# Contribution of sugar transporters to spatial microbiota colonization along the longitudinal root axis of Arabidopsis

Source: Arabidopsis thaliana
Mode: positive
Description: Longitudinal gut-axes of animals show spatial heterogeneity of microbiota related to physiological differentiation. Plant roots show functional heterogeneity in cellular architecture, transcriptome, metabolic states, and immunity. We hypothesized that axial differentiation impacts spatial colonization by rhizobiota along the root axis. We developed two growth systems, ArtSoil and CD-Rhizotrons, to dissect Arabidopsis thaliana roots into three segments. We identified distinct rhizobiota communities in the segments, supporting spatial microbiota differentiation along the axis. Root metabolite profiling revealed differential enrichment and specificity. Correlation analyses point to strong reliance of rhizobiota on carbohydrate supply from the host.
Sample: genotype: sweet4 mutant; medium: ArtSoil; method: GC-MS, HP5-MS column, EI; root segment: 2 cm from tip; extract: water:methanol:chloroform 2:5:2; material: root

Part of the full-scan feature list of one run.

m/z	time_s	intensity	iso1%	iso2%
163.0	307	5.5e4	17	14
176.1	307	8.4e4	17	15
146.1	307	6.6e4	-	-
151.0	308	2.0e5	15	8
204.1	308	4.3e4	19	9
66.0	308	3.9e4	-	-
192.0	308	1.5e4	24	8
94.5	308	1.2e4	-	-
138.0	308	1.2e4	-	-
166.0	308	1.2e4	13	6
162.0	308	1.2e4	-	-
137.0	308	1.2e4	-	-
258.0	308	4.3e4	18	8
171.1	308	7.9e5	18	8
186.1	308	5.2e4	18	9
64.0	308	3.0e4	-	-
155.0	308	2.9e4	20	-
100.0	308	1.8e4	-	-
99.0	308	1.2e4	-	-
191.1	315	2.4e4	18	11
117.0	315	1.4e4	-	-
184.0	319	2.7e5	12	4
214.0	319	1.2e5	14	4
229.1	319	4.9e4	13	5
103.0	319	4.5e4	-	-
143.0	319	3.5e4	9	6
140.0	319	2.4e4	7	-
120.1	319	1.9e4	13	6
73.1	321	4.8e5	10	21
200.1	321	3.3e5	13	5
89.0	321	4.9e4	14	-
108.0	321	4.7e4	11	-
199.0	321	3.7e4	-	-
88.0	321	3.5e4	-	-
80.0	321	2.9e4	-	-
81.0	321	1.9e4	-	-
157.0	321	1.6e4	7	-
119.0	321	1.5e4	-	-
104.0	321	1.3e4	-	-
125.0	321	1.1e4	-	-
123.0	321	1.1e4	-	-
191.1	323	4.5e4	18	-
103.0	323	3.2e4	-	-
281.0	324	1.1e5	30	19
265.0	324	1.7e4	25	19
221.1	324	2.0e5	23	12
263.1	324	5.1e4	27	-
205.0	324	2.2e4	21	-
133.0	324	2.0e4	-	-
207.0	324	1.6e4	22	12
175.0	324	1.6e4	20	22
262.1	324	1.2e4	-	-
71.1	330	2.9e4	-	-
85.1	330	2.3e4	-	-
117.0	332	1.1e4	-	-
113.0	334	3.2e4	12	-
281.0	338	4.0e4	27	19
85.1	339	1.3e4	-	-
71.1	345	3.1e4	-	-
70.1	345	1.4e4	-	-
102.1	349	2.4e4	-	-
131.1	352	6.3e4	-	-
152.0	356	2.2e5	13	5
166.1	356	3.2e4	-	-
167.0	356	2.6e4	20	5
122.0	356	1.2e4	14	13
191.0	358	1.3e4	22	-
207.0	358	2.2e5	21	13
295.1	358	6.5e4	33	17
71.1	368	3.8e4	-	-
85.1	368	2.9e4	-	-
70.1	368	1.3e4	-	-
207.0	370	3.7e5	21	13
295.1	370	1.0e5	30	18
191.0	370	1.9e4	21	-
279.0	370	1.2e4	-	-
199.0	370	6.4e4	15	4
71.1	372	1.5e4	-	-
85.1	372	1.2e4	-	-
117.1	372	1.3e5	14	6
191.1	372	3.6e4	22	9
190.1	372	3.5e4	-	-
219.1	372	1.4e4	16	11
133.0	372	1.3e4	-	-
173.1	378	2.3e4	15	-
177.1	381	1.5e4	18	8
205.0	381	1.2e4	22	-
201.1	387	1.2e4	16	7
154.0	394	2.0e4	17	6
201.1	397	5.7e4	15	5
83.1	397	2.0e4	-	-
117.0	397	1.3e4	-	-
159.1	397	1.2e4	-	-
145.0	397	1.2e4	-	-
71.1	398	2.1e4	-	-
85.1	398	1.3e4	-	-
187.1	400	2.3e4	18	5
103.0	400	1.9e4	14	-
116.1	401	1.4e5	13	6
214.0	410	1.3e4	12	5
